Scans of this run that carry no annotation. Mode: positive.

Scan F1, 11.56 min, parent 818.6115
#m/z,int
818.6116,999
789.5201,5
204.0582,5
184.0731,52
111.0388,7

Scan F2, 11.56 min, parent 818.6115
#m/z,int
818.6102,999
815.5374,8
665.4628,6
638.5526,12
569.6230,8
494.3052,12
460.4166,6
391.3337,41
390.3340,40
225.1620,10
185.0389,9
184.0724,169
162.9559,13
104.1056,19
95.0097,24
86.0954,8
81.0708,11
81.0302,5

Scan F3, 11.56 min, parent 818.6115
#m/z,int
818.6107,999
623.4339,104
622.4280,139
507.2773,94
494.3065,229
462.3002,92
391.3391,118
390.3316,412
186.0452,119
185.0410,366
113.0198,251
112.0127,226
96.0189,285
95.0098,467
86.0970,113
84.0170,234
83.0109,98
71.0866,113

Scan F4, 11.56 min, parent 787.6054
#m/z,int
787.6053,999
732.4629,21
629.5835,6
628.5825,26
581.4014,10
491.2694,6
408.2976,7
288.1649,12
249.1067,14
184.0734,19

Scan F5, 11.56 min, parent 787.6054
#m/z,int
787.6030,999
744.6086,19
611.4418,40
600.4487,48
472.3363,53
461.2783,77
329.1731,39
268.2635,30
258.2214,30
185.0769,48
184.0719,246
123.1263,17
122.1024,28
107.0842,65
104.1045,54
86.0949,86
83.0091,67
81.0710,75

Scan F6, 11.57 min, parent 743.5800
#m/z,int
743.5782,999
714.4736,14
381.3133,36
346.2728,25
257.1136,31

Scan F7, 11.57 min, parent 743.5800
#m/z,int
743.5789,999
725.5018,29
718.5195,18
709.5203,5
685.4581,6
660.5869,11
631.5118,24
530.3877,18
474.3031,23
377.1519,7
375.1815,19
373.2326,9
294.2080,58
194.0907,49
185.0771,106
184.0710,12
164.9540,9

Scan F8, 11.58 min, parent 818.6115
#m/z,int
818.6118,999
801.6050,13
762.5355,8
752.6710,7
739.5906,8
656.5519,18
643.5329,20
637.5080,13
494.3000,14
451.2803,18
437.1872,13
433.3399,9
404.3467,18
390.3352,8
339.1907,15
184.0735,189
166.0629,17
113.0205,29

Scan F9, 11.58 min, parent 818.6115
#m/z,int
818.6129,999
657.5569,101
637.4534,95
622.4307,96
495.3126,170
494.3087,309
391.3386,123
390.3319,356
317.1364,93
203.0523,320
185.0411,514
184.0718,666
138.0489,146
124.9998,115
95.0097,502
84.0423,132
84.0169,130
83.0415,99

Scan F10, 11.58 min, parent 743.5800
#m/z,int
743.5800,999
727.5161,13
716.5725,8
665.5172,7
621.5094,6
577.4782,26
559.3928,13
532.3985,11
459.2970,21
459.2715,8
448.3145,9
184.0738,98

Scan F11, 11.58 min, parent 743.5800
#m/z,int
743.5780,999
645.4727,79
636.4839,112
635.4832,51
612.4878,85
446.2797,134
373.2127,57
205.1196,168
200.0993,94
197.0766,72
184.1230,11
184.0745,357
172.0647,121
85.0271,141

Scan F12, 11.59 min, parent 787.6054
#m/z,int
787.6059,999
727.4522,7
628.6213,28
628.5887,57
464.3203,40
261.1470,36
184.0720,206
72.0807,71

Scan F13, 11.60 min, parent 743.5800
#m/z,int
743.5787,999
707.5132,12
571.4080,45
526.1868,15
433.2728,12
185.0767,6
184.0729,37
162.9529,32

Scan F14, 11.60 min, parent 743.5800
#m/z,int
743.5803,999
720.8389,17
711.5396,12
672.5460,22
660.5242,12
659.5275,32
657.5004,13
432.1378,14
431.2801,34
315.3501,16
286.0313,37
259.1442,36
186.0787,52
184.0738,80
173.0939,25
142.1202,24

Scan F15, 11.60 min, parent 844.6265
#m/z,int
844.6274,999
831.5530,40
811.5862,23
809.5744,14
785.5031,28
743.5661,23
664.5698,38
662.5261,33
661.5151,19
594.4605,33
435.2869,49
434.3382,73
421.3269,25
305.1663,35
184.0760,38
150.0945,11
97.0241,62
83.0858,37

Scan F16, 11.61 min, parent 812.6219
#m/z,int
812.6236,999
755.4677,46
732.5780,63
632.4716,47
631.4978,61
631.4706,125
609.5094,31
477.3260,30
377.3067,53
306.2843,52
288.2752,19
185.0772,79
184.0732,214
146.9817,74
93.0676,21
86.0965,78
72.0816,39
69.0328,42

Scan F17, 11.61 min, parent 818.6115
#m/z,int
818.6119,999
787.5688,7
635.3958,17
184.0737,112
55.0546,15

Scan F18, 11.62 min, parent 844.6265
#m/z,int
844.6278,999
801.1481,66
786.5011,8
778.2165,33
777.5266,15
776.5289,57
720.9331,33
643.4265,13
536.3330,41
494.2646,48
322.1808,14
184.0805,7
132.0705,14
96.0166,23

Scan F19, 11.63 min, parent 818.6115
#m/z,int
818.6122,999
656.6104,11
184.0741,17

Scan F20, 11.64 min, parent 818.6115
#m/z,int
818.6110,999
800.5997,9
759.4711,15
746.5643,5
656.5406,10
651.5174,7
638.6049,7
638.5524,6
635.5071,7
481.2931,6
467.3262,15
457.2166,9
404.3490,28
342.1153,14
324.1584,6
239.1368,7
184.0720,169
86.0968,23

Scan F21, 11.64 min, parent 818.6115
#m/z,int
818.6114,999
801.6147,69
749.5304,76
622.4285,68
480.2933,260
405.3493,87
404.3519,310
390.3423,73
316.1350,74
316.1046,83
212.0832,128
203.0517,201
185.0414,349
184.0725,648
113.0206,359
95.0091,194
82.0649,76
60.0815,114

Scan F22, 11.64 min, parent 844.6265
#m/z,int
844.6260,999
842.1749,14
813.5385,21
776.5276,41
593.4509,25
577.3693,21
526.2585,43
442.1627,25
353.1762,56

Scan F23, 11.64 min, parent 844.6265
#m/z,int
844.6268,999
766.6501,10
682.5654,46
664.4443,24
661.5074,30
649.5406,31
590.3925,12
573.3528,15
572.4700,17
536.3434,28
534.2701,21
521.3959,15
497.2274,14
493.2348,50
449.2435,12
389.1895,10
290.1128,29
243.1349,37

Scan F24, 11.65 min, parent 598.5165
#m/z,int
598.5215,999
332.2898,209
195.0842,167
135.0636,120

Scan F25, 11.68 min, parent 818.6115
#m/z,int
818.6111,999
816.2709,6
752.5209,25
679.8856,13
638.5548,8
636.4476,7
493.2283,6
480.2967,14
390.3371,13
277.1978,15
232.1296,13
196.0721,8
184.0729,73
112.0483,11

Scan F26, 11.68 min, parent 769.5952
#m/z,int
769.5944,999
767.9238,8
713.3860,11
710.5113,7
629.4617,5
515.2745,9
388.2205,10

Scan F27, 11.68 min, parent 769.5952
#m/z,int
769.5947,999
735.4849,7
589.4557,7
583.4400,17
463.3160,13
459.2708,7
449.3412,7
349.1954,14
345.2069,8
184.0725,16
175.0707,7
155.1070,10
72.0796,22

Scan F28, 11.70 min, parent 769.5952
#m/z,int
769.5942,999
395.2653,7
271.1382,6
184.0748,7
72.0811,7

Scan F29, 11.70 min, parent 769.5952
#m/z,int
769.5952,999
729.5510,10
629.4411,10
447.3169,13
331.2336,9
301.1785,6
186.0791,8
184.0715,25

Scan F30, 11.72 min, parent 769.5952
#m/z,int
769.5945,999
753.4738,8
701.4906,11
184.0738,31

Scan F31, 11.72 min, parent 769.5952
#m/z,int
769.5942,999
673.5014,14
595.4459,13
594.4530,30
593.4480,17
581.4343,51
501.4724,49
458.3113,18
283.1908,16
274.1654,77
215.0887,18
189.0468,51
81.0699,51

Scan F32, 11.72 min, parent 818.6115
#m/z,int
818.6106,999
783.4974,10
184.0732,74
171.0576,28
83.0855,34

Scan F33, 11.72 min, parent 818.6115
#m/z,int
818.6127,999
771.5992,28
738.5803,20
720.3652,15
669.5213,23
640.5455,26
639.5463,60
493.3021,20
490.2685,43
481.3034,13
455.2025,20
404.3495,44
191.1046,61
186.0386,30
184.0730,629
162.9555,57
147.1176,46
112.0162,24

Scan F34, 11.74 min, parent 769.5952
#m/z,int
769.5948,999
767.6265,7

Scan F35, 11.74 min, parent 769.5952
#m/z,int
769.5960,999
683.5670,9
622.4727,11
593.4277,14
460.3251,11
429.2259,31
417.2784,15
385.1595,20
249.1637,15
184.0725,42

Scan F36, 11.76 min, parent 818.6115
#m/z,int
818.6111,999
803.5740,20
784.5632,25
649.5137,39
640.5530,19
637.5182,76
610.3373,18
540.4642,33
524.3233,23
451.1753,13
406.3494,70
404.3502,70
351.2306,25
205.1204,47
184.0723,729
164.0105,77
86.0950,91
55.0535,80

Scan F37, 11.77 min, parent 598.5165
#m/z,int
598.5164,999
595.0286,5

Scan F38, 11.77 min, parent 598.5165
#m/z,int
598.5179,999
478.0854,154
444.2699,170
261.2057,343
261.1613,199
150.0902,384

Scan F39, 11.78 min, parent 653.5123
#m/z,int
653.5102,999
428.3171,57
370.1776,34

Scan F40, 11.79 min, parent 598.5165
#m/z,int
598.5181,999
460.1966,20
332.2852,48
236.2346,6
217.1541,33

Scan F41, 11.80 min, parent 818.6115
#m/z,int
818.6110,999
783.5505,53
760.4338,44
752.5186,21
658.5966,10
634.4340,53
631.4594,19
508.7728,25
423.2864,126
185.0765,49
184.0720,479

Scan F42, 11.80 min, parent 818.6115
#m/z,int
818.6080,655
748.5159,102
626.5084,173
508.2790,108
480.2920,338
474.2037,230
405.3546,96
392.3408,96
360.3224,121
309.1472,124
185.0735,337
184.8123,118
184.0718,999
148.9865,192
124.9982,761
113.0210,285
98.0972,284
86.0960,683

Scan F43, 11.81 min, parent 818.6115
#m/z,int
818.6097,999
759.4742,13
641.5544,34
508.3273,11
210.0878,47
184.0719,218

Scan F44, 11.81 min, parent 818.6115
#m/z,int
818.6131,886
778.5319,38
777.5302,45
775.5205,46
762.5223,37
652.8750,45
637.4647,41
636.5090,43
524.3161,54
522.3113,59
480.2838,47
390.3355,37
186.0756,72
185.0749,136
185.0405,47
184.0735,999
145.9971,72
86.0965,127

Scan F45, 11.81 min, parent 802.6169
#m/z,int
802.6144,999
753.2149,6
745.4678,37
744.4588,41
743.4615,102
731.1301,7
642.5985,26
620.4740,32
619.4753,48
612.4462,14
597.4897,9
404.3877,8
185.0763,35
184.0720,71
107.0496,22
98.9854,34
89.0421,21
86.0951,44

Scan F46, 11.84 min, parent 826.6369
#m/z,int
826.6369,999
770.4880,22
769.9003,6
769.4761,23
767.4625,32
762.5589,29
645.4835,36
643.4629,8
624.5023,35
184.0720,124

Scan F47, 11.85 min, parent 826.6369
#m/z,int
826.6352,999
811.8697,10
769.4702,113
767.4639,44
729.7955,9
703.4371,49
665.4816,8
664.5766,43
646.4924,13
618.4146,19
203.0532,50
184.0718,179
86.0936,6

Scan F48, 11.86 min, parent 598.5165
#m/z,int
598.5173,999
516.6885,8
338.3116,10
302.1920,13
107.0874,20

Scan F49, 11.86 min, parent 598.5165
#m/z,int
598.5152,999
580.5717,41
428.2703,353
414.2785,235
260.2360,798
146.1046,943
79.0536,875

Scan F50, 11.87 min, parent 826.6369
#m/z,int
826.6379,999
771.4863,16
770.4875,38
769.4744,33
645.4871,10
644.4670,5
643.4578,15
643.4279,12
184.0714,25
146.9819,19
59.0729,12

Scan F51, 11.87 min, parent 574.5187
#m/z,int
574.5172,999
558.5308,110
558.4174,116
260.2354,15
258.2268,54
117.0695,37

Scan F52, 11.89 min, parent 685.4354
#m/z,int
685.4380,999
587.4742,29
364.2781,21
362.2726,81
191.1011,92
81.0691,45

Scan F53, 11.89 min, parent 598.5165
#m/z,int
598.5201,999
343.1909,56
273.1792,46

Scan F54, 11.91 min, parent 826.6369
#m/z,int
826.6371,999
795.5754,12
793.5896,30
769.4792,19
768.4758,43
767.4619,55
665.5209,8
648.4781,24
643.4542,22
621.4834,12
353.9526,9
184.0721,64

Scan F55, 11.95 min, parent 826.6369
#m/z,int
826.6365,999
770.5078,13
769.4803,49
768.3779,31
767.4628,17
701.5471,9
646.5682,13
621.4844,32
184.0777,30
162.9573,23

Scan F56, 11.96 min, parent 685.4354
#m/z,int
685.4324,999
670.4474,85
656.5591,31
641.5420,99
623.5006,90
373.2883,25
270.1568,31
184.0709,75
153.0507,152

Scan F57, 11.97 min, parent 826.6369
#m/z,int
826.6379,999
822.2595,22
771.6561,8
770.4697,16
769.4694,51
768.4647,14
767.4631,34
728.5199,19
713.1965,15
661.4595,18
645.4747,21
502.3190,11
185.0759,68
184.0715,71
86.0957,68

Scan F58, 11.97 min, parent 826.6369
#m/z,int
826.6377,999
770.4742,86
769.4825,69
729.1014,52
669.5581,56
646.4900,100
645.4828,179
643.4634,46
262.2055,76
185.0753,81
184.0730,163
162.9577,119
146.9821,395
137.1302,49
86.0982,235
81.0707,48
79.0527,61
72.0816,46

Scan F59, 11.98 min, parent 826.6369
#m/z,int
826.6356,999
823.1606,55
811.6122,16
793.5848,14
770.4786,19
770.0336,6
769.9883,7
769.4818,51
762.5364,19
725.4742,28
707.5779,7
697.5054,35
645.4842,17
644.4844,21
184.0715,178

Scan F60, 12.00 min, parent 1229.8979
#m/z,int
1229.8983,999
1173.6080,7
933.6226,60
833.9594,17
747.5128,35

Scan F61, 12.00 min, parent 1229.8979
#m/z,int
1229.8987,999
1194.6383,24
934.6277,28
933.6511,16
875.5800,10
794.5973,20
787.5388,10
766.4720,29
743.5843,11
597.3789,10
445.2897,17

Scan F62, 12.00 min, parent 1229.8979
#m/z,int
1229.8960,999
935.6218,15
934.8403,13
934.6304,77
933.6231,97
915.6162,19
784.5682,42
765.5148,58
753.4250,21
748.5073,31
747.5032,22
742.5562,41
741.5629,68
723.5664,35
512.3296,27
429.0157,36
317.2487,25
273.1793,15

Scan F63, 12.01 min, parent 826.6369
#m/z,int
826.6377,999
769.6110,14
769.4761,29
767.4586,8
759.9628,11
753.2050,7
708.5630,33
315.1896,31
184.0716,17
82.0728,75

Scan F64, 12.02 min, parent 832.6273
#m/z,int
832.6277,999
829.7203,15
670.5677,15
636.4391,16
605.3948,14
574.4366,14
518.3844,11
452.1994,14
432.3902,28
404.3488,27
387.1230,15
248.8115,11
228.0801,18
221.1337,12
184.0722,91
126.0272,30
113.0962,22
83.0101,29

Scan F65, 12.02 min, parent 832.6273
#m/z,int
832.6283,999
653.5078,74
522.3063,75
504.2902,99
494.3094,76
461.2849,61
404.3491,171
315.1158,65
222.1333,86
185.0407,268
184.0719,118
167.0319,147
157.0478,80
156.0403,77
146.9830,120
113.0197,201
95.0095,187
84.0175,72

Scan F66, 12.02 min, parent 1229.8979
#m/z,int
1229.8978,999
1121.7889,14
1103.6486,8
824.6328,16

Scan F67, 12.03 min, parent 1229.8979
#m/z,int
1229.8981,999
1228.1198,10
1168.7561,31
1044.8501,38
933.6207,50
915.6152,13
875.5760,46
681.4812,40
421.2917,8

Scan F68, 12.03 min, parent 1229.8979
#m/z,int
1229.8971,999
934.9056,9
934.6342,67
933.6218,122
875.5818,73
765.5089,17
748.5156,27
747.5034,49
741.5723,35
723.5474,6
719.5057,13
667.4427,7
549.2793,12
517.3203,10
479.2791,8
445.2996,21

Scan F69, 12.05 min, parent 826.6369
#m/z,int
826.6378,999
808.6179,47
770.4758,21
671.5016,18
647.5024,24
646.4887,8
646.4049,16
645.4848,62
643.4727,55
623.5067,12
621.4919,17
606.4683,17
574.5098,15
502.3695,63
488.3139,14
184.0738,218
146.9780,9

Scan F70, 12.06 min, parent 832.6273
#m/z,int
832.6275,999
814.6138,7
764.5129,6
405.3483,7
404.3509,8
184.0715,18
157.0458,10
96.0176,8

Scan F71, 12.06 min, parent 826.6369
#m/z,int
826.6368,999
789.5415,31
769.5050,19
769.4273,6
767.4628,10
709.2891,30
658.4868,25
645.4736,24
479.2890,28
205.2007,7
175.7932,7
162.9534,42

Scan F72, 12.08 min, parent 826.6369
#m/z,int
826.6374,999
790.5775,23
782.5623,13
769.4644,18
767.4628,21
696.4938,48
647.6989,43
644.4670,18
619.4587,103
440.9441,23
184.0765,37
72.0800,73

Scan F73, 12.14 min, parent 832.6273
#m/z,int
832.6277,999
653.5640,10
652.5651,9
636.4208,6
522.3054,9
495.3084,8
405.3496,9
404.3497,18
202.0456,5
184.0735,28
157.0446,9
138.0874,6
113.0170,6
112.0137,9
96.0173,8
85.0201,9
84.0178,12
82.0381,8

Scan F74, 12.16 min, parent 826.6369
#m/z,int
826.6403,999
770.4885,27
769.4783,42
767.4628,17
645.4747,86
423.2255,90
184.0745,70

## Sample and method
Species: Tunicata
Acquired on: 6545 Q-TOF LC/MS
Study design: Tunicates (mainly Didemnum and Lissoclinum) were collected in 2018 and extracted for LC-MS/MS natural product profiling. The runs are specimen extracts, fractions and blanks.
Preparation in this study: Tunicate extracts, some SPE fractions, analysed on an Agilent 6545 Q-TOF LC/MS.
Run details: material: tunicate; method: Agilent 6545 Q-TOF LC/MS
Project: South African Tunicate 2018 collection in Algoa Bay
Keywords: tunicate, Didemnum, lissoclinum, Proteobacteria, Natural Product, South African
